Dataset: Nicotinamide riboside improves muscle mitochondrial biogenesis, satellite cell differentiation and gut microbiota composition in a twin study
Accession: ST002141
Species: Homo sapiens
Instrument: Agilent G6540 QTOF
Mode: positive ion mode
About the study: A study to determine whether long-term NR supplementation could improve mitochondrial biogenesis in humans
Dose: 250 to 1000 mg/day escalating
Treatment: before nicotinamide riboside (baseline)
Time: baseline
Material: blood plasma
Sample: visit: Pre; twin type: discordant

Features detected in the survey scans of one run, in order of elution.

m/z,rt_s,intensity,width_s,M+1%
226.179,343,3.9e2,4,-
392.286,344,6.2e2,6,-
784.529,344,6.1e2,7,-
111.056,344,6.1e2,4,-
209.139,344,5.8e2,5,-
513.421,344,4.9e2,14,-
322.287,344,4.6e2,7,-
203.064,344,4.6e2,12,-
90.935,344,4.2e2,22,-
156.113,345,4.3e2,13,-
198.127,345,2.2e3,193,-
570.457,345,1.3e3,92,-
239.149,345,9.1e2,9,-
229.198,345,4.0e2,9,-
425.364,345,3.9e2,12,-
339.040,346,6.3e2,5,-
148.096,346,7.5e2,8,-
237.171,346,6.2e2,4,-
89.059,346,5.7e2,15,-
136.048,347,2.1e3,2,-
249.156,347,1.4e3,2,-
176.041,347,1.3e3,2,-
114.066,347,1.1e3,4,-
170.032,347,8.7e2,2,-
794.521,347,5.5e2,2,-
309.224,347,4.1e2,7,-
199.129,348,1.1e3,7,-
159.113,348,1.1e3,4,-
212.146,348,7.2e2,10,-
585.477,348,4.3e2,4,-
237.231,348,7.6e2,4,-
316.322,348,4.7e2,26,-
181.134,348,4.1e2,7,-
322.282,349,5.2e2,4,-
266.222,349,4.6e2,14,-
436.332,349,4.2e2,2,-
644.494,349,4.0e2,17,-
212.104,350,2.0e3,3,-
317.055,350,6.5e2,2,-
145.076,350,5.0e2,15,-
416.145,350,4.7e2,10,-
125.070,350,4.3e2,2,-
350.326,350,1.2e3,72,-
336.318,350,6.1e2,12,-
165.111,350,6.0e2,19,-
145.097,350,5.6e2,4,-
565.568,350,5.3e2,10,-
223.216,350,4.3e2,7,-
784.526,350,4.2e2,7,-
157.170,351,1.7e3,14,-
180.086,351,1.3e3,5,-
752.502,351,4.8e2,2,-
615.485,351,4.4e2,15,-
162.076,351,3.9e2,4,-
86.060,351,1.6e3,2,-
384.346,351,9.4e2,6,-
193.143,351,8.7e2,13,-
161.092,351,7.3e2,2,-
707.490,351,6.2e2,36,-
322.286,351,5.5e2,7,-
428.387,351,5.4e2,8,-
282.282,351,4.3e2,6,-
134.018,351,4.0e2,3,-
141.959,351,3.9e2,3,-
211.105,352,9.4e2,2,-
138.058,352,6.9e2,4,-
311.314,352,5.2e2,17,-
226.179,352,4.7e2,7,-
385.349,352,4.1e2,4,-
425.366,352,3.8e2,16,-
279.159,353,5.4e2,18,-
141.065,353,4.6e2,8,-
169.097,353,4.5e2,6,-
182.984,353,3.9e2,10,-
198.088,354,1.0e3,3,-
213.123,354,6.6e2,4,-
336.313,354,5.1e2,13,-
679.510,354,5.1e2,31,-
572.234,354,3.8e2,12,-
246.146,354,1.1e3,2,-
791.513,354,9.5e2,2,-
469.394,354,5.9e2,10,-
76.039,355,7.7e2,2,-
358.367,355,4.0e2,5,-
143.154,355,3.8e2,12,-
247.092,356,2.1e3,2,-
242.222,356,5.3e2,35,-
147.113,356,9.9e2,6,-
308.291,356,6.1e2,6,-
276.198,356,5.1e2,7,-
155.081,356,5.0e2,7,-
261.144,357,1.1e3,2,-
276.194,357,6.3e2,17,-
571.459,357,5.6e2,7,-
316.322,357,4.5e2,7,-
284.295,357,1.5e3,30,21
225.132,357,8.0e2,11,-
453.394,357,6.6e2,4,-
377.326,357,6.1e2,25,-
131.160,357,3.8e2,6,-
171.077,358,1.7e3,9,-
244.190,358,8.8e2,27,-
336.321,358,7.0e2,9,-
90.935,358,3.9e2,4,-
317.058,358,3.8e2,5,-
189.088,359,9.3e2,7,-
308.295,359,8.8e2,51,-
142.097,359,7.3e2,5,-
150.112,359,7.2e2,17,-
111.055,359,5.6e2,9,-
155.117,359,4.4e2,5,-
142.946,359,4.2e2,3,-
784.525,359,3.9e2,14,-
325.201,359,3.9e2,12,-
176.103,359,1.3e3,5,-
146.080,359,5.8e2,6,-
141.066,359,4.4e2,23,-
164.029,360,2.0e3,4,-
173.092,360,9.6e2,2,-
416.148,360,5.5e2,3,-
782.510,360,4.4e2,2,-
157.135,360,4.1e2,6,-
702.537,361,4.4e2,16,-
189.124,361,8.4e2,3,-
227.173,362,8.1e2,38,-
584.473,362,6.9e2,29,-
311.315,362,6.4e2,5,-
197.090,362,6.3e2,4,-
312.326,362,5.2e2,24,-
243.286,362,5.0e2,2,-
124.039,362,4.9e2,9,-
237.170,362,4.5e2,10,-
333.301,362,4.5e2,10,-
513.416,362,5.6e2,6,-
469.392,362,4.7e2,12,-
538.535,362,3.9e2,9,-
358.091,362,3.7e2,3,-
198.160,363,1.2e3,18,-
149.023,363,5.1e2,12,-
161.094,363,4.3e2,4,-
378.321,363,4.1e2,14,-
664.458,364,8.0e2,10,-
145.076,364,4.5e2,7,-
340.350,364,4.2e2,7,-
168.123,364,8.8e2,5,-
116.070,364,6.2e2,7,-
658.510,365,7.3e2,26,-
243.289,365,6.3e2,4,-
557.445,365,5.1e2,20,-
167.012,365,5.1e2,8,-
615.484,365,4.6e2,10,-
285.299,365,4.0e2,11,-
483.408,366,8.2e2,15,-
216.969,366,8.0e2,3,-
272.232,366,7.1e2,4,-
266.223,366,4.7e2,23,-
196.145,366,4.5e2,5,-
209.200,366,4.4e2,8,-
382.379,367,1.5e3,5,-
203.113,367,8.6e2,4,-
257.221,367,5.3e2,8,-
90.055,367,4.8e2,6,-
210.160,367,4.4e2,18,-
250.179,367,3.8e2,3,-
64.016,367,1.8e3,18,-
367.149,367,1.5e3,2,-
184.072,367,1.0e3,8,-
195.185,367,5.2e2,7,-
114.065,367,4.8e2,4,-
351.327,367,4.1e2,3,-
317.055,368,8.6e2,10,-
282.278,368,5.2e2,7,-
300.201,368,4.5e2,4,-
148.094,368,4.3e2,5,-
226.159,369,9.1e2,37,-
364.342,369,7.9e2,23,-
311.313,369,5.0e2,10,-
453.397,369,4.3e2,16,-
152.037,370,8.2e2,2,-
139.050,370,4.4e2,18,-
644.493,370,3.8e2,9,-
439.380,371,6.3e2,5,-
628.499,372,5.8e2,35,-
170.130,372,3.8e2,10,-
513.417,372,4.8e2,10,-
171.150,372,4.7e2,10,-
237.232,373,4.7e2,28,-
195.147,373,4.5e2,7,-
300.108,373,1.1e3,2,-
384.347,373,8.1e2,16,-
277.910,373,4.1e2,10,-
364.309,373,4.0e2,8,-
383.397,374,1.1e3,12,-
317.058,374,5.0e2,3,-
203.065,374,4.9e2,5,-
333.302,374,4.8e2,4,-
325.200,374,4.5e2,7,-
172.134,374,3.9e2,3,-
180.087,375,9.1e2,8,-
90.935,375,5.3e2,2,-
322.286,375,4.6e2,22,-
663.454,375,1.3e3,30,-
923.018,375,8.2e2,4,-
149.024,375,7.3e2,6,-
155.082,375,4.9e2,16,-
708.505,375,4.6e2,16,-
150.111,376,6.8e2,13,-
182.961,376,6.1e2,7,-
312.360,376,5.0e2,3,-
162.076,376,1.5e3,4,-
199.130,376,1.3e3,11,-
247.127,376,8.8e2,2,-
436.340,376,8.1e2,23,-
425.364,376,5.4e2,9,-
212.145,377,8.0e2,54,-
150.113,377,4.6e2,5,-
123.055,377,4.1e2,23,-
398.370,377,3.9e2,4,-
512.415,378,1.3e3,49,-
679.511,378,4.0e2,8,-
492.126,378,2.1e3,2,32
331.093,378,1.4e3,4,-
359.092,378,1.2e3,4,-
129.066,378,1.1e3,4,-
499.143,378,1.0e3,3,-
346.059,378,7.1e2,3,-
239.151,378,5.8e2,4,-
145.076,378,5.3e2,18,-
497.423,378,5.3e2,21,-
212.176,378,4.9e2,7,-
477.162,379,2.0e3,3,-
159.150,379,1.9e3,3,-
151.048,379,1.7e3,2,-
152.032,379,1.6e3,4,-
488.132,379,1.4e3,2,-
510.114,379,1.3e3,2,-
514.107,379,1.2e3,3,-
809.522,379,1.1e3,5,48
578.100,379,8.0e2,2,-
540.236,379,6.6e2,4,-
537.097,379,6.3e2,2,-
262.254,379,5.0e2,6,-
646.090,379,4.9e2,3,-
571.460,379,4.9e2,34,-
416.147,379,6.0e2,16,-
546.024,379,5.8e2,4,-
196.145,379,5.0e2,7,-
495.135,379,4.8e2,2,-
371.049,379,4.3e2,3,-
369.047,380,1.2e3,4,-
184.145,381,1.8e3,12,-
309.987,381,8.6e2,4,-
150.013,381,7.9e2,2,-
282.278,381,5.3e2,5,-
336.313,381,4.9e2,12,-
111.091,381,4.1e2,5,-
143.118,382,7.2e2,7,-
168.123,382,7.1e2,11,-
90.935,382,4.6e2,12,-
229.198,382,4.5e2,9,-
395.355,383,6.2e2,5,-
203.063,383,5.1e2,5,-
225.129,383,4.9e2,4,-
156.112,383,4.6e2,13,-
209.135,383,4.5e2,6,-
139.123,383,1.2e3,7,-
537.052,383,4.0e2,3,-
227.175,384,8.3e2,4,-
210.160,384,5.9e2,17,-
389.974,384,4.3e2,4,-
141.065,384,4.3e2,3,-
493.085,384,8.6e2,4,-
1081.991,385,7.3e2,13,-
308.292,385,6.7e2,5,-
180.087,385,4.1e2,6,-
823.065,386,9.5e2,2,-
116.034,386,7.7e2,3,-
712.004,386,4.7e2,10,-
468.088,386,4.4e2,6,-
513.416,386,3.9e2,9,-
1436.954,386,1.6e3,5,-
1405.016,386,8.8e2,7,-
111.056,386,5.9e2,9,-
303.027,386,5.7e2,11,-
237.234,386,5.0e2,7,-
639.107,386,4.8e2,6,-
1065.486,386,4.7e2,3,-
345.022,387,2.0e3,9,-
1383.032,387,1.7e3,5,125
690.024,387,1.5e3,6,-
1406.018,387,1.3e3,7,94
132.066,387,1.3e3,5,-
1435.955,387,8.9e2,5,-
1434.959,387,6.1e2,5,-
1057.000,387,4.5e2,7,-
331.054,387,4.2e2,8,-
1064.494,387,3.9e2,4,-
1403.017,387,3.8e2,5,134
1233.525,387,3.7e2,5,-
1036.029,387,1.6e3,7,-
344.013,387,1.0e3,10,-
114.055,387,8.3e2,13,-
1382.036,387,8.0e2,4,-
1058.009,387,7.0e2,8,-
876.015,387,6.8e2,4,-
786.954,387,6.4e2,9,-
150.076,387,6.3e2,5,-
146.081,387,5.2e2,17,-
1063.015,387,4.9e2,5,-
1089.944,387,4.9e2,5,82
887.000,387,4.4e2,4,-
1381.028,387,4.4e2,5,-
161.069,387,4.2e2,6,-
675.670,387,3.8e2,3,-
1059.007,388,1.3e3,9,-
382.990,388,5.4e2,5,-
235.094,388,5.0e2,5,-
1460.942,388,5.0e2,6,-
1420.983,388,4.8e2,3,81
208.134,388,4.5e2,11,-
367.991,389,1.9e3,18,-
1091.950,389,9.6e2,6,83
537.535,389,9.2e2,53,-
1035.026,389,8.7e2,6,-
1060.513,389,5.2e2,7,-
788.958,389,4.0e2,9,-
340.352,389,3.8e2,10,-
232.016,389,9.5e2,4,-
302.020,389,6.5e2,6,-
1057.011,389,6.4e2,7,-
311.123,389,5.3e2,2,-
468.092,389,5.1e2,12,-
273.040,389,4.7e2,7,-
876.512,389,4.7e2,6,-
199.131,390,7.8e2,4,-
1075.980,390,6.0e2,7,97
730.975,390,5.0e2,17,-
516.098,390,4.8e2,5,-
1429.005,390,4.2e2,10,-
337.141,390,4.0e2,8,-
152.118,390,4.0e2,9,-
391.341,390,3.8e2,10,-
487.946,390,1.2e3,16,38
712.996,390,1.0e3,6,-
735.981,390,9.7e2,13,-
272.235,390,6.4e2,7,-
237.232,390,4.9e2,3,-
333.298,390,4.5e2,18,-
689.020,390,4.3e2,6,-
584.468,391,7.5e2,9,-
787.950,391,6.9e2,9,-
809.933,391,6.6e2,12,-
378.326,391,4.8e2,9,-
789.997,391,4.3e2,9,-
1082.996,392,7.8e2,14,-
288.157,392,5.5e2,4,-
1080.988,392,5.2e2,12,-
384.976,392,4.4e2,10,-
736.988,392,1.1e3,12,36
1427.999,392,5.1e2,9,-
395.168,392,4.4e2,6,-
382.995,392,4.3e2,6,-
158.092,392,4.1e2,3,-
113.071,393,1.9e3,3,-
867.116,393,1.4e3,2,-
868.121,393,1.3e3,3,-
116.071,393,9.8e2,2,-
889.096,393,8.9e2,2,83
543.088,393,7.5e2,3,-
115.087,393,7.4e2,4,-
195.184,393,7.1e2,2,-
911.074,393,6.6e2,3,-
111.055,393,5.9e2,13,-
566.075,393,5.6e2,2,-
70.065,394,1.3e3,4,-
141.066,394,4.6e2,13,-
225.132,394,6.8e2,13,-
713.003,394,5.9e2,7,-
428.384,394,5.3e2,11,-
409.370,394,4.8e2,17,-
164.091,395,1.0e3,4,-
707.489,395,4.8e2,10,-
504.950,395,3.9e2,7,-
171.077,395,6.6e2,13,-
758.973,395,3.9e2,7,-
155.083,396,5.2e2,7,-
538.540,396,5.1e2,4,-
513.417,396,3.9e2,4,-
390.981,397,1.0e3,16,-
614.484,397,9.5e2,8,34
237.232,397,5.0e2,10,-
213.194,397,3.8e2,6,-
381.986,397,7.4e2,15,-
336.319,397,6.6e2,19,-
157.132,397,5.4e2,9,-
114.091,397,3.9e2,6,-
90.935,398,5.0e2,7,-
279.159,398,4.6e2,25,-
171.149,398,4.5e2,6,-
139.050,398,3.9e2,7,-
